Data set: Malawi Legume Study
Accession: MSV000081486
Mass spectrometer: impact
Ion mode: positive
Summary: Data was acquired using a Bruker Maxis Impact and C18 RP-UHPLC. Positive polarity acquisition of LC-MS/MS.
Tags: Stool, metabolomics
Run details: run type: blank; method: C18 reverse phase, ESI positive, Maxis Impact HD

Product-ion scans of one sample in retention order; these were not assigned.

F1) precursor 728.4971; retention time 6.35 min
# ProductMz  RA
81.0318  5
117.0910  10
175.1358  8
186.1266  3
215.1472  3
233.1739  4
244.1684  2
273.1890  3
302.2078  3
311.2223  2
619.4065  2
670.6097  3
725.5679  2
725.9671  6
726.0286  15
726.4537  3
726.5292  14
728.5000  100

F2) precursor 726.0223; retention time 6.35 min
# ProductMz  RA
99.0835  10
101.0966  12
117.0555  11
117.0913  42
118.0932  13
175.1304  25
186.1242  10
203.1280  20
215.1475  33
244.1688  21
291.2286  20
389.2550  18
426.8749  10
649.1694  10
715.5336  12
717.5090  18
718.5208  16
726.0247  100

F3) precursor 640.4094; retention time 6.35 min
# ProductMz  RA
87.0462  9
88.0476  5
122.1053  6
145.0904  5
169.0271  5
184.8932  6
200.1184  9
214.1348  5
244.0351  6
331.2245  5
337.1021  7
510.2878  7
533.3196  6
617.3913  6
637.9365  13
638.4400  13
638.5475  5
640.4070  100

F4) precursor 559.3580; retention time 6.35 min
# ProductMz  RA
88.0424  60
95.0478  58
99.0826  100
147.0152  74
177.1140  58
179.1055  51
235.1665  72
270.9744  60
296.9046  63
321.1502  49
332.2562  53
358.9460  51
382.9004  49
497.2378  49
556.3748  65
556.4179  65
557.3957  72
557.7015  75

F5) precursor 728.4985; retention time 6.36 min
# ProductMz  RA
87.0447  2
117.0915  10
133.0872  2
139.0726  2
175.1337  7
186.1245  2
215.1458  3
233.1749  2
244.1648  2
273.1904  3
337.1126  3
717.5103  2
718.0435  2
725.0020  2
725.5621  4
726.0195  15
726.5190  10
728.4985  100

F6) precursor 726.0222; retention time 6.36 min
# ProductMz  RA
83.0889  16
117.0929  50
157.1066  17
175.1319  42
215.1469  55
216.9234  32
233.1688  17
244.1704  16
252.8896  17
331.2417  26
389.2562  17
487.3289  27
505.3405  26
717.5021  36
720.6413  26
721.7887  17
724.0577  24
726.0236  100

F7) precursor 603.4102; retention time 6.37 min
# ProductMz  RA
81.0723  4
98.0792  6
157.1200  7
200.1233  5
240.8395  5
264.2487  7
264.2692  13
277.1283  5
282.2815  7
337.1092  5
341.3089  8
399.9373  4
436.9433  5
592.4388  9
593.4343  7
601.3721  5
601.4185  7
603.4111  100

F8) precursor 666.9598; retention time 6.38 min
# ProductMz  RA
81.0300  36
87.0457  100
203.1389  19
211.1314  18
235.9604  32
258.1706  29
269.2679  21
319.2120  25
354.2387  20
444.0336  22
471.3127  20
523.4689  25
609.3651  22
646.9373  27
663.4709  20
664.4750  36
664.9730  20
666.9560  47

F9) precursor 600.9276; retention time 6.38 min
# ProductMz  RA
81.0752  51
87.0477  68
98.0681  35
135.0030  62
137.0974  44
157.1158  99
200.9547  37
206.1472  62
242.2905  43
252.2730  100
264.2724  81
265.2743  49
282.2848  70
400.1529  41
427.8656  39
565.3120  52
598.4543  51
598.4884  38

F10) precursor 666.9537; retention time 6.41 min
# ProductMz  RA
81.0283  18
87.0439  100
99.0824  18
130.0850  10
184.8844  12
200.1235  9
203.1254  18
237.8911  9
266.2822  10
523.4666  24
524.4832  10
577.2596  10
646.4359  26
663.4094  12
664.4203  10
664.4821  14
664.9795  11
666.9563  82

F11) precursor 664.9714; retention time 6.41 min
# ProductMz  RA
87.0450  100
136.0625  14
145.0868  13
168.0402  10
175.1344  11
200.1247  31
287.1842  15
287.7150  10
313.7274  13
337.1068  11
374.2517  9
522.4843  11
631.4002  11
651.7766  9
662.1425  11
662.4565  10
663.4148  11
664.9648  14

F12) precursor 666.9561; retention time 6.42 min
# ProductMz  RA
87.0449  100
88.0491  19
99.0864  11
145.0839  24
181.0740  14
204.1309  14
258.1634  29
287.1866  23
341.2072  11
415.2297  15
448.1183  12
457.2838  11
476.2963  11
646.9262  12
648.6538  11
664.4393  21
664.9789  21
666.9574  77

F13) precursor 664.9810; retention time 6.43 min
# ProductMz  RA
87.0435  100
90.9779  8
117.0928  15
145.0956  6
198.1187  9
200.1246  13
203.1291  18
229.1441  30
287.1833  16
337.1027  6
523.4804  8
524.5077  8
545.8443  7
577.2851  6
591.3777  6
623.4377  6
661.4210  6
662.4853  9

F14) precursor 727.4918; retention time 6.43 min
# ProductMz  RA
97.0991  30
117.0925  63
137.0467  30
149.0643  30
184.0970  42
233.1810  50
300.2299  31
483.3653  30
493.6664  34
506.2434  30
561.3297  30
603.4283  36
687.2056  36
692.1356  32
717.5037  28
725.0125  93
725.5067  38
727.4947  100

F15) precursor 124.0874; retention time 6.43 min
# ProductMz  RA
83.0596  2
124.0874  100

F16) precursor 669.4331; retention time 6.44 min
# ProductMz  RA
87.0468  18
200.1218  4
203.1314  4
229.1498  5
261.1763  3
495.9763  3
525.5361  2
604.9338  2
620.1569  3
631.6438  2
646.9269  3
649.4146  2
650.1509  4
653.4891  3
666.6423  4
666.9556  23
667.4649  17
669.4327  100

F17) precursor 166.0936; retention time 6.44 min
# ProductMz  RA
81.0432  3
84.0441  5
84.0828  3
97.0772  3
123.0435  2
123.0903  2
124.0516  3
124.0876  100
125.0780  5
131.0839  2
138.0555  2
148.0854  10
149.0739  5
150.0634  3
161.9765  2

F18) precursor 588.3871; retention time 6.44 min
# ProductMz  RA
81.0288  8
125.9916  8
158.1253  7
195.9809  11
206.1415  14
216.9397  7
235.1665  13
294.9432  7
307.3190  8
337.1010  8
461.9888  9
475.2241  7
494.9143  8
558.0272  9
565.8707  8
586.3858  9
586.4140  8
588.3900  100

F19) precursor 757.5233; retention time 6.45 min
# ProductMz  RA
117.0874  7
158.9575  4
161.0195  4
184.0732  9
186.0983  4
226.9501  6
240.8943  4
274.0567  4
287.1847  5
337.0773  4
488.3293  6
615.5585  4
617.6919  4
747.5250  4
749.4716  4
755.0374  22
755.5500  15
757.5194  100

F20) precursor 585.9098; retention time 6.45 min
# ProductMz  RA
106.9679  64
115.0785  64
157.1266  100
179.1161  78
204.0905  68
211.0927  96
226.9502  96
235.9585  70
242.8288  56
265.2786  76
267.2722  58
299.0730  62
299.1299  66
494.8964  86
519.2649  58
536.3832  88
565.9207  66
582.8788  92

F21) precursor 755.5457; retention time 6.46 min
# ProductMz  RA
87.0448  36
89.0583  21
117.0934  100
135.0988  28
173.0728  23
175.1324  34
184.0750  51
186.1202  24
200.1143  23
273.1776  58
386.7100  31
573.3783  23
584.8831  22
670.8711  24
679.4791  23
747.0439  40
753.0571  26
755.5406  54

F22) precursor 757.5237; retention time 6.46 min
# ProductMz  RA
81.0308  3
117.0905  3
168.0490  2
175.1315  6
184.0761  3
215.1489  3
216.9222  3
273.1952  3
302.2012  3
313.2096  2
621.2622  2
746.5217  4
747.0213  4
754.0200  3
755.0463  15
755.3898  2
755.5414  10
757.5219  100

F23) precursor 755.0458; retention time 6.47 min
# ProductMz  RA
117.0908  77
159.1444  23
175.1386  57
215.1089  24
252.8802  27
280.9741  26
308.7401  23
420.9683  24
447.3030  31
545.3703  24
573.4954  26
587.1339  25
611.2175  24
618.9320  31
641.5825  26
679.4567  24
737.4996  23
755.0408  100

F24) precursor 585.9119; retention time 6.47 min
# ProductMz  RA
115.0731  64
168.0391  71
177.1228  68
185.8907  50
195.9682  100
260.8592  46
273.2154  50
291.2284  52
299.2336  52
313.1983  48
317.8714  68
368.9604  59
452.8492  48
581.8452  46
582.3671  84
582.8629  57
582.8928  77
583.3134  46

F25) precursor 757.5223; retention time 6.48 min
# ProductMz  RA
117.0937  8
175.1334  8
176.1381  3
184.0759  3
186.1258  2
215.1447  4
233.1731  4
273.1801  2
302.2181  3
464.3970  2
585.3627  2
737.4946  3
746.5296  3
747.0342  4
754.5364  3
755.0446  32
755.5454  27
757.5239  100

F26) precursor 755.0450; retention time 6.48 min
# ProductMz  RA
99.0802  16
117.0910  58
129.0953  14
175.1414  18
177.8561  14
186.1273  14
215.1400  28
251.1413  20
270.7068  14
302.2021  25
519.4182  15
530.3943  14
545.4002  16
744.5605  18
745.5356  14
747.0613  16
753.0728  14
755.0432  100

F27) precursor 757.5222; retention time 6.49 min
# ProductMz  RA
115.0814  2
117.0905  10
158.1236  2
175.1343  4
184.0708  3
184.8898  2
186.1261  3
215.1461  5
233.1778  4
244.1699  4
302.2113  4
331.2289  2
747.0391  2
754.9722  2
755.0475  26
755.4794  2
755.5459  14
757.5249  100

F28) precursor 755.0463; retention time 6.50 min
# ProductMz  RA
117.0915  35
175.1336  19
186.1295  8
215.1443  17
244.1660  11
255.1600  8
273.1109  10
291.2173  14
445.2758  7
448.3066  8
487.3336  11
604.4348  7
679.4703  7
708.7979  9
747.0487  8
747.1838  10
752.6721  7
755.0456  100

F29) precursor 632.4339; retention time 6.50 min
# ProductMz  RA
87.0480  13
99.0791  17
157.1259  23
162.9992  10
215.1314  12
226.9501  14
236.9690  11
296.7236  12
400.3057  11
447.8766  11
528.3704  15
586.3879  11
616.6302  10
629.9610  14
630.4421  11
630.6041  11
630.9288  12
632.4323  100

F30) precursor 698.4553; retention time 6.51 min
# ProductMz  RA
87.0440  22
184.8912  4
229.1427  5
261.1735  4
282.9434  3
287.6907  3
337.1073  4
341.1941  3
366.3083  3
417.2515  6
471.1713  3
644.5895  4
654.8477  3
675.4264  7
675.9583  3
695.9826  18
696.4837  17
698.4567  100

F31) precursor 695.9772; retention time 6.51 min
# ProductMz  RA
87.0447  64
117.0894  8
200.1298  9
203.1282  37
226.9571  9
229.1456  19
258.1628  13
287.1800  10
337.0991  8
429.2756  9
439.2335  8
552.5358  13
581.5417  13
675.4006  8
692.4924  9
693.4965  18
694.4742  9
695.9805  100

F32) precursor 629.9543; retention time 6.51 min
# ProductMz  RA
81.0296  35
82.9469  31
120.9750  37
150.0152  31
157.1242  100
158.9620  36
201.0843  30
233.1793  44
262.2700  32
264.2743  53
265.2337  31
313.1653  36
337.1317  37
429.2830  33
501.1822  33
579.4611  35
585.3792  33
627.4870  44

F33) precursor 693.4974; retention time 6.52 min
# ProductMz  RA
76.0775  12
81.0306  14
87.0442  100
99.0819  11
145.0853  25
165.0425  12
203.1303  30
226.9516  11
258.1644  17
290.9681  12
309.2816  11
341.2006  17
371.2465  17
475.2902  17
553.5441  19
573.3639  13
689.5499  11
693.4888  31

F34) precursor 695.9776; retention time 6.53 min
# ProductMz  RA
87.0450  100
99.0402  6
117.0932  8
139.0750  7
200.1209  17
203.1309  19
229.1441  9
261.1697  8
319.2146  11
417.2472  7
552.5383  6
606.3730  6
632.3754  6
675.4512  9
675.9429  6
693.5031  28
693.9954  14
695.9822  97

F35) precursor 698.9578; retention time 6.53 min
# ProductMz  RA
81.0289  4
87.0460  42
138.0598  3
157.1277  3
184.0734  5
200.1221  4
221.1494  3
229.1443  3
287.6853  3
329.1932  4
337.1143  4
533.3334  4
572.6323  4
675.4589  5
695.9803  31
696.4760  43
696.9767  12
698.9566  100

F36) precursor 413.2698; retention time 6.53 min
# ProductMz  RA
99.0828  7
152.0718  6
183.1055  9
184.1067  8
208.8866  8
213.0274  6
223.0998  11
248.1436  8
261.0254  10
284.9879  8
287.1362  6
355.1228  9
357.2632  15
375.0619  14
378.2696  10
411.2184  6
411.3589  14
413.2684  100

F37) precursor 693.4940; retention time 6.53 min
# ProductMz  RA
81.0327  11
87.0451  100
99.0773  14
184.8894  19
200.1243  21
203.1253  14
229.1463  26
258.1657  20
261.1652  10
284.8136  11
512.8076  10
552.5344  10
646.4515  10
647.4122  12
675.4503  13
691.4124  11
691.4826  23
693.4922  14

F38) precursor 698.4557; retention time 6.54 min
# ProductMz  RA
81.0309  5
87.0437  24
89.0487  2
145.0870  2
200.1227  3
203.1007  2
203.1302  4
229.1455  4
258.1653  5
533.3306  2
661.4484  2
675.4623  3
675.9631  3
695.5034  2
695.9754  32
696.4814  26
696.6375  2
698.4548  100

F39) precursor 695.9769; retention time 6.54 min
# ProductMz  RA
81.0315  8
87.0446  97
88.0492  8
99.0828  9
101.0958  8
145.0934  11
203.1320  15
204.1310  9
229.1467  13
337.0974  9
417.2487  15
457.2761  9
574.9145  9
675.4603  21
675.9429  8
693.4816  20
693.9998  28
695.9855  100

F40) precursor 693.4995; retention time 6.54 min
# ProductMz  RA
87.0447  100
133.0980  11
200.1258  32
227.1226  11
229.1399  21
258.1630  17
261.1664  13
341.2074  12
413.2739  12
457.2819  25
552.5417  14
646.9315  11
649.4039  11
689.4433  17
690.4593  11
691.4412  17
691.4795  24
693.4905  32

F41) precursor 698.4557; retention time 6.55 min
# ProductMz  RA
87.0447  23
200.1234  7
203.1276  6
229.1438  3
258.1601  5
261.1727  3
345.2220  2
417.2472  2
454.3128  2
568.3711  2
675.4606  3
675.9756  4
676.4513  3
695.9811  46
696.3282  2
696.4799  25
696.6309  3
698.4557  100

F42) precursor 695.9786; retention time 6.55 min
# ProductMz  RA
87.0449  95
145.0878  21
203.1250  11
229.1440  39
260.9004  9
319.2165  11
345.1979  11
417.2577  11
420.8972  10
457.2841  11
475.2962  9
534.3472  9
552.5283  15
643.5718  12
652.4855  9
692.4631  12
693.5033  39
695.9812  100

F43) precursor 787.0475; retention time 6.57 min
# ProductMz  RA
102.0672  9
117.0926  26
167.9774  10
184.0761  17
185.0807  16
215.0895  9
285.1046  9
326.0148  11
421.1410  11
615.5407  10
644.6092  14
645.5914  15
783.5233  10
784.0663  16
784.5726  22
785.0727  16
785.5228  31
787.0459  100

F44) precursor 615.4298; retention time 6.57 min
# ProductMz  RA
76.0757  53
157.1242  55
203.1297  52
219.0626  42
233.1667  49
244.0659  42
274.9299  42
287.9438  55
293.2125  46
295.1934  59
317.1594  44
317.1931  62
568.5724  45
594.9229  45
611.8975  61
612.3932  75
612.8907  46
613.4235  100

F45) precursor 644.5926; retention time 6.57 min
# ProductMz  RA
87.0446  4
129.9668  5
157.1306  3
166.1293  4
252.2716  7
264.2774  12
265.1226  4
282.2800  10
530.3199  3
612.6318  4
630.6229  11
631.6345  3
640.9069  8
641.4297  14
641.5972  4
641.9292  7
642.4778  10
644.5980  100

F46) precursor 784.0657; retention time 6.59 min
# ProductMz  RA
81.0305  18
117.0905  32
139.9215  10
162.9991  11
176.1428  17
184.0740  18
184.8844  10
244.1648  11
252.8793  11
331.2496  16
387.1329  11
500.9879  13
644.5912  29
749.4907  17
779.5157  11
781.4239  12
781.5272  13
784.0738  100

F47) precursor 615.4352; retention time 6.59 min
# ProductMz  RA
87.0458  50
157.1242  34
162.9216  30
187.9406  34
197.0789  34
203.1333  28
206.1455  33
210.9210  41
245.9383  76
284.8090  30
337.1019  52
393.9779  41
399.3091  28
611.8963  67
612.4118  80
612.8997  33
612.9490  36
615.4401  100

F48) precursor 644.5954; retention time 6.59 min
# ProductMz  RA
81.0312  5
106.9676  9
170.0373  5
181.9832  4
216.9291  4
262.2525  9
264.2698  33
337.1183  6
357.1540  4
417.0011  5
476.3937  5
511.0420  5
511.2999  5
630.6239  14
640.9230  5
641.4207  20
641.9236  6
644.6000  100

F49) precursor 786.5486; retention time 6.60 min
# ProductMz  RA
87.0428  2
115.0766  2
117.0937  10
168.0419  2
184.0723  5
186.1208  2
233.1722  2
244.1690  8
273.1945  2
313.2061  3
331.2172  3
618.9326  3
644.5955  5
662.8837  2
737.4977  2
784.0701  24
784.5666  17
786.5458  100

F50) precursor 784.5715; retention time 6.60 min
# ProductMz  RA
87.0427  32
117.0908  100
176.1479  24
184.0731  47
186.1243  22
233.1803  65
271.1973  25
273.1877  50
273.7047  30
331.2190  25
386.7987  22
387.7934  22
644.5910  49
734.0109  27
780.5475  28
781.5818  21
782.6437  21
784.5661  83

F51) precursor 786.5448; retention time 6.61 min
# ProductMz  RA
81.0309  2
117.0916  8
157.1054  3
175.1360  5
184.0740  6
186.1305  3
233.1736  2
244.1670  6
255.1618  3
302.2115  2
313.2058  2
337.1063  3
644.5967  2
679.4750  2
775.5317  2
784.0688  20
784.5729  18
786.5477  100

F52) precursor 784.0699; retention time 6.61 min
# ProductMz  RA
81.0308  13
99.0811  18
117.0933  54
135.1013  11
175.1349  23
184.0751  12
186.1283  33
233.1687  14
244.1637  13
252.1753  13
273.1862  18
302.7105  15
389.2730  15
448.3039  12
781.5148  11
781.7103  15
782.1086  11
784.0676  100

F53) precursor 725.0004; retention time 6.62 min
# ProductMz  RA
87.0458  67
88.0490  16
175.1347  12
200.1240  28
203.1291  35
311.2222  11
314.9021  11
324.9300  11
389.2462  12
444.2589  11
647.4348  12
670.6161  12
704.1204  15
704.4628  18
704.9777  23
722.4774  15
723.0148  26
725.0003  100

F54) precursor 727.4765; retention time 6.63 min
# ProductMz  RA
81.0312  4
87.0432  12
139.0694  2
145.0878  3
200.1257  5
203.1309  6
229.1457  6
258.1660  4
533.3534  4
568.9419  2
675.4370  2
685.4406  3
704.4736  6
704.9729  3
705.4716  2
724.9957  31
725.5037  32
727.4777  100

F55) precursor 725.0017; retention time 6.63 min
# ProductMz  RA
87.0446  69
101.0965  6
176.1498  6
200.1236  16
203.1254  10
229.1473  9
258.1640  8
261.1694  6
284.8184  7
288.1911  7
345.2286  6
675.4565  8
681.4895  8
704.4772  10
704.9853  7
705.4786  14
722.5208  39
725.0016  100

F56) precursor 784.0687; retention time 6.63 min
# ProductMz  RA
81.0312  22
117.0903  32
175.1354  32
176.1315  9
184.0784  28
215.1403  12
233.1777  16
244.1662  18
255.1597  20
261.1688  8
302.2081  13
389.2426  10
447.3001  14
644.5966  28
737.5183  10
777.5059  8
782.0830  18
784.0646  100

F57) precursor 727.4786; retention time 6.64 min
# ProductMz  RA
81.0297  3
87.0451  24
99.0796  2
145.0871  4
200.1239  6
203.1264  3
215.1502  2
229.1436  2
261.1753  3
287.1922  2
337.1031  2
675.4530  3
704.4711  6
704.9694  2
725.0023  23
725.4991  25
725.6143  2
727.4786  100

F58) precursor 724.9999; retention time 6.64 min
# ProductMz  RA
87.0449  79
101.0962  9
117.0959  11
184.8909  11
200.1184  9
200.1419  8
229.1432  9
233.1702  7
235.9716  7
261.1728  8
341.1975  13
630.8279  7
704.4752  13
704.9719  10
705.4760  8
722.5217  29
723.0186  12
725.0040  100

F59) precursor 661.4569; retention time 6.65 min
# ProductMz  RA
87.0465  5
158.1200  7
184.8897  6
195.9728  5
206.1390  10
252.8786  5
293.2026  6
312.8452  6
415.2008  6
429.3000  7
438.2195  11
483.4146  5
524.4747  5
551.3586  5
658.9766  17
659.4368  8
659.4751  9
661.4565  100

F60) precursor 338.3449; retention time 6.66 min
# ProductMz  RA
83.0856  14
86.0996  9
93.0420  8
100.0760  8
121.1018  16
139.1111  9
142.1243  8
148.0902  9
149.1283  14
169.0324  14
179.7950  9
233.0350  8
277.1512  11
277.2719  9
279.1576  10
297.1390  8
321.3265  9
338.3430  100

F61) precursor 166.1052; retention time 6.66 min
# ProductMz  RA
83.0618  5
84.0472  4
84.0650  2
93.0282  1
107.0624  2
108.9963  2
123.0557  2
123.8509  1
124.0240  2
124.0886  100
125.0800  13
127.0512  1
148.0647  1
148.0883  10
149.0685  2
150.0693  4

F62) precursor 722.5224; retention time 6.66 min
# ProductMz  RA
87.0447  100
90.9763  13
145.0859  13
157.1223  12
168.0458  10
200.1219  30
203.1297  18
219.0795  10
229.1471  21
230.1456  15
233.1775  11
284.8129  10
417.2722  11
475.2800  11
649.4211  11
704.4803  14
720.4940  10
722.5243  29

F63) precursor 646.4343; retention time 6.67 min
# ProductMz  RA
87.0455  9
99.0560  7
157.1213  14
215.1617  7
262.2544  18
263.2532  9
264.2719  47
282.2837  12
337.1045  22
611.9141  7
630.6222  51
631.6281  13
643.4919  11
643.9659  16
644.4576  40
644.5256  9
644.6017  88
646.4390  100

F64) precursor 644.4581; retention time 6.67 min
# ProductMz  RA
146.0687  25
180.0812  24
181.0261  26
184.8908  24
211.0225  21
254.9855  27
262.2578  67
264.2651  83
280.2672  36
327.7746  23
360.7986  26
619.5547  25
630.6155  37
640.9169  34
641.3406  26
641.4228  100
642.4924  40
642.9286  28

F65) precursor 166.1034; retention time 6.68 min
# ProductMz  RA
83.0596  5
84.0440  7
84.0674  7
107.0628  1
108.0009  2
115.9655  2
121.0773  1
124.0879  100
125.0892  14
137.0976  3
138.1010  2
148.0661  3
148.0881  10
149.0804  2
151.0088  2

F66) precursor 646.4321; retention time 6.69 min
# ProductMz  RA
101.0986  11
188.2390  11
235.1577  16
262.2606  39
264.2723  13
265.2703  14
337.1111  19
527.3767  9
566.9050  10
611.3896  9
630.6213  49
631.6287  17
632.6223  10
643.9507  44
644.4564  27
644.5027  10
644.6049  100
646.4325  88

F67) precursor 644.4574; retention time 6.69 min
# ProductMz  RA
80.9494  25
99.0796  21
100.0848  34
168.0377  30
181.8190  24
184.8911  29
206.1394  39
263.2559  40
264.2712  100
337.1128  25
527.3661  29
630.6320  49
640.9100  68
641.4260  58
641.5289  22
641.9599  22
642.4870  49
644.4483  38

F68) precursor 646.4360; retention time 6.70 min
# ProductMz  RA
99.0818  11
175.1325  9
206.1397  8
235.1727  8
250.2555  7
262.2507  18
264.2735  36
282.2793  7
337.1072  17
338.0682  7
508.5188  7
630.6175  44
631.6395  17
643.9592  13
644.0098  7
644.4606  30
644.6002  87
646.4305  100

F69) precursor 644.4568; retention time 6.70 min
# ProductMz  RA
81.0305  23
87.0482  25
157.1229  60
177.1258  23
203.1036  18
252.2769  19
262.2533  60
264.2751  100
284.2834  18
371.2260  18
630.6207  50
640.3868  19
640.9197  75
641.4184  76
641.5329  20
641.8364  20
642.4067  21
644.4539  58

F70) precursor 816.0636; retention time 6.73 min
# ProductMz  RA
184.0739  9
195.9692  7
212.1047  7
234.0953  8
264.2673  10
265.2736  8
284.8169  7
337.1100  7
380.8212  7
642.0342  8
794.7121  9
799.3648  7
812.5659  15
813.0787  43
813.5854  10
813.7272  9
814.0862  19
816.0627  100

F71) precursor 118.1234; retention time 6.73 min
# ProductMz  RA
90.0934  15
100.1141  14
118.1199  100

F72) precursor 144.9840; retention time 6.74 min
# ProductMz  RA
85.0412  9
102.0682  4
104.0456  13
121.9660  100
122.9684  2
123.9669  3
130.0250  3
131.9599  11
144.9815  26

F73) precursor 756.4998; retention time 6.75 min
# ProductMz  RA
87.0434  12
89.0302  3
99.0431  3
200.1178  5
203.1261  4
229.1375  7
261.1604  4
268.8458  3
302.2163  4
365.1283  4
617.6821  4
618.9349  4
640.9588  7
727.4771  4
734.0588  3
754.0186  41
754.5178  39
756.4955  100

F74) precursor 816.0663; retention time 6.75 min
# ProductMz  RA
89.0589  8
115.0746  8
252.2642  9
264.2747  10
265.2769  9
282.2749  9
298.2185  8
430.9258  10
520.7559  8
533.3353  9
603.4308  11
752.5005  8
808.2652  8
813.0983  13
813.5854  9
814.0927  16
814.1446  8
816.0616  100
